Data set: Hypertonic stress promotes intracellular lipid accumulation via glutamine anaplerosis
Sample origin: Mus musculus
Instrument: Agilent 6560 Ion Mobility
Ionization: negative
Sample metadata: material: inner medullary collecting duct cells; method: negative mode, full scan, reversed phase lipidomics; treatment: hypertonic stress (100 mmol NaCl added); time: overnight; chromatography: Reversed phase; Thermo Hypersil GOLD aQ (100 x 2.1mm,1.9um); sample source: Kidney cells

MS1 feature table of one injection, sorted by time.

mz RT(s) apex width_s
573.0282 1063 1.4e4 246
841.0499 1063 1.3e4 438
994.9367 1063 1.1e4 25
232.9853 1063 9.0e3 22
234.9993 1063 8.8e3 17
1123.0733 1063 8.6e3 64
603.0306 1064 1.3e4 501
827.0495 1064 1.3e4 499
929.0575 1064 1.2e4 442
1177.0785 1064 8.5e3 23
267.0055 1065 1.2e4 19
1015.0630 1065 1.1e4 433
1065.0680 1065 1.0e4 381
1165.0774 1065 8.3e3 17
1167.0768 1065 7.9e3 55
201.1128 1065 7.8e3 18
244.9859 1066 1.7e4 32
461.0184 1066 1.5e4 452
779.0459 1066 1.4e4 501
475.0217 1066 1.3e4 6
251.0033 1066 1.0e4 13
1171.0786 1066 8.5e3 85
242.9873 1067 1.4e4 15
663.0337 1067 1.4e4 448
266.9876 1067 1.3e4 16
243.0045 1067 1.0e4 15
210.9997 1067 1.0e4 9
1191.0802 1067 8.2e3 109
583.0287 1068 1.6e4 450
369.0012 1068 1.5e4 8
254.9875 1068 1.3e4 8
899.0561 1068 1.3e4 451
995.0624 1068 1.1e4 434
369.0335 1068 9.8e3 8
1101.0711 1068 9.6e3 390
214.9960 1068 9.3e3 28
1145.0731 1068 9.1e3 183
369.0057 1069 1.6e4 17
665.0357 1069 1.6e4 444
641.0336 1069 1.5e4 453
219.0034 1069 9.9e3 13
1185.0822 1069 8.5e3 5
337.0068 1070 1.5e4 17
885.8992 1071 1.8e4 23
271.1907 1071 1.2e4 308
915.9088 1071 9.2e3 13
173.0452 1071 8.2e3 10
489.2714 1071 8.0e3 8
369.3005 1071 8.0e3 15
357.1902 1071 7.5e3 16
229.1440 1072 1.2e4 417
327.2532 1073 9.4e3 15
1478.0117 1074 8.6e3 21
1413.9780 1077 2.0e4 20
1439.9949 1078 8.5e3 10
215.1283 1078 7.6e3 26
243.1598 1081 1.2e4 402
257.1385 1081 8.5e3 20
201.1128 1081 8.3e3 19
703.7323 1082 1.4e4 29
257.1750 1082 9.9e3 24
431.2274 1082 9.3e3 32
373.1859 1082 9.1e3 29
273.1341 1083 1.5e4 457
1131.0731 1083 9.8e3 386
313.2379 1083 9.1e3 39
299.1492 1083 8.2e3 25
285.2065 1084 1.1e4 371
270.9988 1084 1.0e4 22
489.2713 1084 8.9e3 5
594.4111 1085 1.5e4 128
127.0398 1085 7.8e3 17
419.0136 1086 1.7e4 377
369.0015 1086 1.7e4 19
369.0341 1086 1.1e4 11
305.0204 1086 1.1e4 49
794.9506 1086 1.0e4 23
577.0273 1087 1.5e4 351
336.9997 1087 1.5e4 12
821.0490 1087 1.3e4 453
865.0532 1087 1.2e4 403
1044.9336 1087 1.2e4 277
889.0546 1087 1.2e4 501
1194.9228 1087 1.0e4 262
1105.0703 1087 9.3e3 366
260.9953 1087 9.0e3 18
369.1927 1087 8.5e3 14
317.1598 1087 8.2e3 50
271.0175 1087 7.8e3 16
894.9430 1088 2.2e4 64
242.9875 1088 1.6e4 6
491.0190 1088 1.4e4 301
795.0455 1088 1.3e4 455
937.0582 1088 1.2e4 482
915.0566 1088 1.2e4 450
243.0043 1088 1.1e4 6
885.0547 1089 1.2e4 504
1075.0670 1089 1.0e4 398
1085.0712 1089 9.5e3 389
271.0048 1089 8.2e3 12
331.0028 1090 1.8e4 291
303.0033 1090 1.4e4 61
1045.0636 1090 1.0e4 425
1193.0798 1090 7.9e3 23
1235.0816 1090 7.6e3 11
595.0264 1091 1.5e4 370
304.9975 1091 1.4e4 35
218.9880 1091 1.3e4 82
1011.0642 1091 1.0e4 438
895.0543 1092 1.2e4 464
949.0599 1092 1.1e4 444
963.0613 1092 1.1e4 453
260.9983 1092 9.5e3 35
1457.0349 1092 9.1e3 13
1480.0286 1092 8.9e3 10
266.9881 1092 1.4e4 11
349.0054 1092 1.3e4 32
241.0074 1092 1.3e4 12
869.0528 1092 1.2e4 502
1244.9194 1092 1.1e4 175
1449.9756 1093 1.7e4 25
677.0354 1093 1.5e4 451
933.0579 1093 1.2e4 445
909.0569 1093 1.1e4 439
1039.0671 1093 9.7e3 388
1119.0717 1093 8.9e3 390
611.0311 1094 1.7e4 451
555.0240 1094 1.5e4 448
875.0534 1094 1.2e4 502
947.0591 1094 1.1e4 446
219.0033 1094 1.1e4 45
240.9902 1094 9.9e3 15
1171.0803 1094 8.5e3 155
1177.0787 1094 8.0e3 91
357.1905 1094 7.6e3 9
481.0177 1095 1.5e4 297
543.0261 1095 1.5e4 329
713.4935 1095 1.2e4 21
967.0601 1095 1.1e4 451
1294.9160 1095 1.1e4 160
1017.0628 1095 1.0e4 442
232.9850 1095 9.8e3 27
1083.0705 1095 9.6e3 377
1139.0754 1095 8.8e3 302
1423.9596 1095 8.8e3 16
527.0234 1096 1.6e4 500
474.2852 1096 1.3e4 182
867.0534 1096 1.3e4 498
1183.0796 1096 8.0e3 23
727.0389 1097 1.4e4 448
273.0090 1097 1.3e4 23
199.0001 1097 8.4e3 23
1189.0818 1097 8.1e3 27
1185.0818 1097 8.1e3 36
717.7458 1097 8.0e3 29
565.0263 1098 1.7e4 448
443.0158 1098 1.5e4 445
903.0558 1098 1.2e4 452
957.0593 1098 1.1e4 446
222.9983 1098 1.1e4 10
265.0086 1098 1.0e4 33
215.0923 1098 9.9e3 53
1051.0672 1098 9.7e3 391
242.9886 1099 1.6e4 36
425.0128 1099 1.4e4 252
1094.9296 1099 1.2e4 275
1144.9265 1099 1.2e4 273
1005.0639 1099 1.0e4 427
1141.0773 1099 8.8e3 368
819.0488 1100 1.4e4 438
266.9992 1100 1.2e4 27
243.0043 1100 1.2e4 10
1019.0640 1100 1.0e4 398
459.2283 1100 8.1e3 13
435.0135 1101 1.7e4 445
609.0306 1101 1.4e4 450
264.9954 1101 1.4e4 20
255.0037 1101 1.2e4 29
714.0214 1101 9.0e3 12
1167.0773 1101 7.8e3 14
485.0179 1102 1.5e4 446
745.0403 1102 1.5e4 499
282.9999 1102 1.3e4 19
1163.0762 1102 8.7e3 268
254.9874 1103 1.6e4 29
689.0383 1103 1.4e4 452
1201.0844 1103 7.8e3 31
317.0030 1104 1.5e4 129
687.0377 1104 1.5e4 449
369.0338 1104 1.2e4 25
260.9996 1104 1.0e4 15
1151.0757 1104 8.6e3 287
489.0188 1105 1.4e4 448
519.0230 1106 1.8e4 387
336.9998 1106 1.6e4 45
349.0058 1106 1.5e4 209
1375.9617 1106 1.2e4 28
1057.0673 1106 1.1e4 399
927.9476 1107 9.4e3 28
1179.0784 1107 7.7e3 35
